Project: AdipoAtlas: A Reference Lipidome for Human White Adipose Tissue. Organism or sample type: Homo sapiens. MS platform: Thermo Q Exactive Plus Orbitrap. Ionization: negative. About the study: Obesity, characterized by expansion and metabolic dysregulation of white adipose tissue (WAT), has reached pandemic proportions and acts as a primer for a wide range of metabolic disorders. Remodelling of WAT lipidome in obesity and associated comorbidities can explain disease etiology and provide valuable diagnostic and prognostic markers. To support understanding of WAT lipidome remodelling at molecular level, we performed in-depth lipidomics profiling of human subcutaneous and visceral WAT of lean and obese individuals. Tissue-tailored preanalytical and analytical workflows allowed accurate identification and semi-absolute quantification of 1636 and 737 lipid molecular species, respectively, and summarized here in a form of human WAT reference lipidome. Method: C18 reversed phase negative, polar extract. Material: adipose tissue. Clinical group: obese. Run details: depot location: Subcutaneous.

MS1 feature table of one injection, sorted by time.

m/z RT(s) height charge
704.815 1474 4.2e4 -
101.934 1474 3.9e4 -
231.931 1477 2.1e5 -
160.976 1477 2.0e5 -
181.976 1478 4.0e4 -
184.007 1482 2.0e5 1
451.292 1482 1.1e5 1
181.976 1482 4.7e4 -
205.014 1482 8.0e4 -
114.990 1484 9.7e4 -
204.017 1484 6.6e4 -
204.124 1485 1.4e5 -
105.017 1485 1.2e5 -
205.014 1485 8.0e4 -
113.989 1485 2.1e5 -
205.014 1487 8.7e4 -
181.976 1487 4.7e4 -
160.976 1488 2.6e5 -
138.019 1489 7.9e4 -
160.976 1493 2.2e5 -
134.865 1497 1.1e6 -
112.999 1498 4.1e4 -
307.922 1498 5.1e4 -
160.976 1499 2.1e5 -
137.024 1500 9.9e4 -
112.983 1502 5.6e4 -
160.976 1503 2.2e5 -
181.976 1504 4.5e4 -
500.853 1507 1.1e5 -
648.853 1508 8.3e4 -
115.921 1510 3.4e5 -
134.865 1511 1.2e6 -
228.903 1511 9.0e4 -
782.831 1511 1.0e5 -
159.976 1511 7.4e4 -
564.936 1511 3.8e4 -
580.865 1513 1.4e5 -
299.919 1513 6.1e4 -
160.976 1513 2.3e5 -
444.891 1514 1.7e5 -
216.937 1516 7.2e4 -
174.002 1516 3.9e4 -
376.903 1516 1.8e5 -
181.976 1517 4.3e4 -
134.865 1518 1.2e6 -
725.876 1519 5.2e4 -
160.976 1520 2.1e5 -
205.014 1520 4.9e4 -
716.840 1521 4.9e4 -
646.856 1522 2.4e5 -
181.976 1522 4.2e4 -
160.976 1524 2.2e5 -
112.988 1525 6.7e4 -
704.815 1525 5.0e4 -
134.865 1530 1.1e6 -
112.983 1535 4.7e4 -
181.976 1535 4.3e4 -
205.014 1537 4.6e4 -
228.963 1539 1.4e5 -
605.888 1539 7.0e4 -
102.957 1540 6.1e5 -
160.976 1540 2.2e5 -
364.877 1540 8.6e4 -
216.937 1540 8.0e4 -
570.837 1540 6.3e4 -
714.844 1541 1.6e5 -
134.865 1541 1.2e6 -
488.887 1541 5.4e4 -
104.954 1542 2.3e5 -
502.850 1543 6.8e4 -
850.818 1543 6.8e4 -
238.932 1544 6.3e5 -
181.976 1544 4.3e4 -
132.870 1545 3.8e4 -
134.865 1546 1.2e6 -
496.949 1546 5.2e4 -
160.976 1549 2.1e5 -
527.871 1551 3.8e4 -
391.897 1552 4.0e4 -
181.976 1552 4.3e4 -
181.976 1555 3.9e4 -
115.921 1556 3.1e5 -
298.887 1556 8.9e4 -
510.881 1557 4.8e5 -
512.878 1557 1.6e5 -
594.843 1557 7.2e4 -
134.865 1557 1.2e6 -
673.875 1558 3.9e4 -
469.913 1559 1.2e5 -
296.890 1559 1.3e5 -
442.894 1560 5.2e5 -
230.900 1562 5.1e4 -
181.976 1562 4.9e4 -
181.976 1565 3.8e4 -
181.976 1567 4.4e4 -
366.875 1569 5.8e4 -
636.828 1571 6.8e4 -
590.902 1571 5.3e4 -
197.963 1571 1.1e5 -
181.976 1572 4.3e4 -
